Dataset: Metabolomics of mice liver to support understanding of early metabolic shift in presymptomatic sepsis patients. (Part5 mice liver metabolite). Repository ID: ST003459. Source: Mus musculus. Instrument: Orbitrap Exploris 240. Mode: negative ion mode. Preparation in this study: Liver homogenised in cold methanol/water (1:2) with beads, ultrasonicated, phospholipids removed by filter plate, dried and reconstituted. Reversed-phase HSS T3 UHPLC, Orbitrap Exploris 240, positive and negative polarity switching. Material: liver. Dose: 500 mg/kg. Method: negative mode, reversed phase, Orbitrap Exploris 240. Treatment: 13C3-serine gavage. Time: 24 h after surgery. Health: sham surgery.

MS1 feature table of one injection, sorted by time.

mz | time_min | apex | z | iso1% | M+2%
162.934 | 8.22 | 4.5e4 | - | - | -
358.841 | 8.22 | 4.4e4 | - | - | -
342.824 | 8.22 | 4.0e4 | - | - | -
244.884 | 8.22 | 4.0e4 | - | - | -
414.851 | 8.22 | 3.9e4 | - | - | -
176.949 | 8.22 | 3.7e4 | - | - | -
474.192 | 8.22 | 3.7e4 | - | - | -
174.908 | 8.23 | 6.6e4 | - | - | -
688.753 | 8.23 | 6.5e4 | - | - | -
497.849 | 8.23 | 4.7e4 | - | - | -
172.909 | 8.23 | 3.9e4 | - | - | -
309.857 | 8.23 | 3.7e4 | - | - | -
162.893 | 8.24 | 5.9e4 | - | - | -
556.720 | 8.24 | 4.6e4 | - | - | -
403.849 | 8.24 | 4.2e4 | - | - | -
209.919 | 8.24 | 3.6e4 | - | - | -
496.790 | 8.25 | 4.8e4 | - | - | -
324.908 | 8.25 | 4.3e4 | - | - | -
624.755 | 8.27 | 4.2e4 | - | - | -
790.696 | 8.27 | 3.9e4 | - | - | -
182.902 | 8.27 | 3.6e4 | - | - | -
456.006 | 8.28 | 1.5e5 | - | - | -
470.979 | 8.28 | 1.4e5 | - | - | -
525.988 | 8.28 | 8.1e4 | - | - | -
102.934 | 8.28 | 7.1e4 | - | - | -
325.833 | 8.28 | 6.6e4 | - | - | -
305.870 | 8.28 | 4.0e4 | - | - | -
342.854 | 8.28 | 3.9e4 | - | - | -
149.887 | 8.29 | 2.1e5 | - | - | -
324.835 | 8.29 | 5.3e4 | - | - | -
582.881 | 8.29 | 4.0e4 | - | - | -
672.780 | 8.29 | 3.9e4 | - | - | -
310.857 | 8.30 | 5.9e4 | - | - | -
165.844 | 8.30 | 4.2e4 | - | - | -
102.934 | 8.31 | 8.4e4 | - | - | -
724.702 | 8.31 | 5.9e4 | - | - | -
523.774 | 8.31 | 5.3e4 | - | - | -
617.767 | 8.31 | 4.5e4 | - | - | -
474.781 | 8.31 | 4.2e4 | - | - | -
436.132 | 8.31 | 3.9e4 | - | - | -
